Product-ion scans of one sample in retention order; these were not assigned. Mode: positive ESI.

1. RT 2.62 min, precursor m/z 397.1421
286.131 999
285.122 178
318.157 176
254.105 77
397.140 63
227.117 45
167.041 38
314.864 35
75.069 34
164.901 32
211.211 32
98.093 27

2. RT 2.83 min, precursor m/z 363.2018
163.073 999
207.099 600
177.088 551
239.125 334
269.136 186
225.109 95
207.064 84
255.120 53
283.152 52
195.099 50
90.977 42
209.115 29
271.155 24
322.133 22

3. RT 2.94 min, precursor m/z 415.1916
291.118 999
353.155 280
367.170 181
279.051 101
347.039 34
261.108 32
217.081 27

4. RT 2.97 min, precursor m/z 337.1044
337.105 999
279.124 47
294.755 46
115.846 41
89.895 41
91.904 36

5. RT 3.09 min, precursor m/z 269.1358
177.088 999
163.073 915
207.099 137

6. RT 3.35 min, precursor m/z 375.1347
375.134 999
315.113 710
163.073 538
177.089 240
288.102 144
207.099 132
267.121 124
239.126 60
237.109 57
260.107 42
285.131 34
253.143 21
207.083 17

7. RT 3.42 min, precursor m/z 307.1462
307.145 999
186.055 320
109.101 167
148.075 52
158.060 48
109.065 19
289.180 18
137.060 15
147.080 9
111.081 8
261.185 8
287.859 7

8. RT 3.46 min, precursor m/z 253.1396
177.089 999
253.141 844
193.120 627
209.115 168
96.056 142
191.104 93
223.131 66
123.044 41
123.081 36
150.078 28
148.061 26
107.858 25
228.858 23
235.173 23

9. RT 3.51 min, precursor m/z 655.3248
563.278 999
337.160 717
293.134 467
261.107 401
217.081 278
369.186 262
249.107 256
595.306 219
325.162 215
531.254 211
607.306 101
593.290 66
625.319 48
395.749 39

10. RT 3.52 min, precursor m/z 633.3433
207.099 999
177.089 969
163.073 550
283.152 478
239.125 319
269.136 222
225.110 204
253.141 142
301.163 135
195.099 107
315.178 62
477.244 54
209.115 51
475.225 50

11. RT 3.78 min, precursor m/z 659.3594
177.088 999
207.099 855
283.151 372
163.073 161
253.141 91
269.136 76
301.163 76
239.125 75
223.130 36
237.110 33
91.903 29
313.160 28
608.138 24
234.222 23

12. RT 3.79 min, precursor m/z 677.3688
207.099 999
177.088 997
283.152 445
163.073 359
239.125 189
269.136 166
253.140 144
301.162 109
475.228 65
223.131 61
225.110 58
237.109 51
521.271 40
287.148 39

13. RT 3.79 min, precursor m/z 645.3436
177.089 999
207.099 991
163.073 420
283.151 284
269.136 231
239.126 177
253.141 110
475.227 98
301.163 80
223.131 70
315.178 54
237.109 53
521.268 48
193.120 42

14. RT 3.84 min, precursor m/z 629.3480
177.088 999
207.099 696
283.151 434
253.141 70
301.161 68
200.775 37
93.038 35
112.130 35

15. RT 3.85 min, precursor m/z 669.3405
337.160 999
607.304 609
369.186 364
261.107 155
293.133 45
325.160 28
639.331 21

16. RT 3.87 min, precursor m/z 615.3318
177.088 999
207.099 839
283.152 468
269.137 135
163.073 130
253.141 94
301.163 84
239.126 72

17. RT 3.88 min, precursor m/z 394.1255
394.126 999
226.048 460
170.021 288
159.042 239
137.060 221
185.045 116
258.074 106
201.052 103
105.070 58
330.074 48
240.064 48
362.101 32
290.103 22
106.073 21

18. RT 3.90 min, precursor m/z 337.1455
290.069 999
305.092 834
337.142 223
292.088 91
264.067 37
123.081 23
291.077 22

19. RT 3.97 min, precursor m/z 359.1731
359.177 999
289.097 239
327.135 114
295.109 76
253.098 50
177.089 32
285.125 26
225.104 17
267.112 15
312.110 14
274.086 14
313.119 9
252.090 8
298.096 8

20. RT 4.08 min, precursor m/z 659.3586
177.088 999
207.099 822
283.152 400
163.073 148
253.141 91
239.125 77
269.136 76
301.162 72
223.130 30
237.110 28
597.323 22
377.213 21

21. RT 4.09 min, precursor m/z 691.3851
177.088 999
207.099 883
283.152 496
163.073 166
301.162 108
239.125 98
253.141 98
269.136 73
597.322 39
237.109 36
377.214 33
329.194 25
223.130 24
315.178 21

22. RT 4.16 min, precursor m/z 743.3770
681.341 999
399.196 347
367.171 271
337.161 267
713.369 202
177.088 197
207.099 112
651.328 88
305.134 52
587.273 47
641.999 43
413.212 42
365.061 41
358.251 38

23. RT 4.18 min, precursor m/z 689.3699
177.088 999
207.099 849
283.152 516
163.073 149
301.162 140
253.141 118
269.135 71
239.126 70
475.228 53
237.109 40
645.705 39
223.129 37
209.116 34
161.043 32

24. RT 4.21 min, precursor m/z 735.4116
177.089 999
207.099 805
283.152 378
329.194 217
253.141 168
301.161 64
223.131 63
269.135 56
237.110 47
193.120 34
635.088 28
647.001 27
145.154 27

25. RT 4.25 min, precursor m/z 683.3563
337.160 999
369.186 253
683.357 206

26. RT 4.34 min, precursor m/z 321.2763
209.151 999
321.276 796
109.101 34
139.072 24

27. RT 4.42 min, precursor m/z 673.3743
177.088 999
207.099 853
283.152 442
301.162 82
253.141 51
329.193 22

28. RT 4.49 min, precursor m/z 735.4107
177.089 999
207.099 898
283.152 632
301.162 156
377.215 87
253.141 75
359.203 44
269.135 32
329.193 26

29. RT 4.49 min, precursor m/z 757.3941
757.393 999
177.088 226
337.159 136
207.099 111
437.196 97
367.171 89
305.133 71
369.186 56
315.859 56
567.853 55
396.757 51
277.038 50
429.121 48

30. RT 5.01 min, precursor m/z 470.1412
470.140 999
197.061 161
109.026 134
312.065 127
328.041 111
447.204 55
296.069 46
91.903 44
429.195 38
274.085 38
352.095 36
314.939 30
346.361 28
230.769 27

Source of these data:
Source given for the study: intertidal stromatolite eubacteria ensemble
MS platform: Q Exactive
Preparation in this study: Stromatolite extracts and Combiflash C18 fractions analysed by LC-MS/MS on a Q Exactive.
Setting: intertidal pool
Title: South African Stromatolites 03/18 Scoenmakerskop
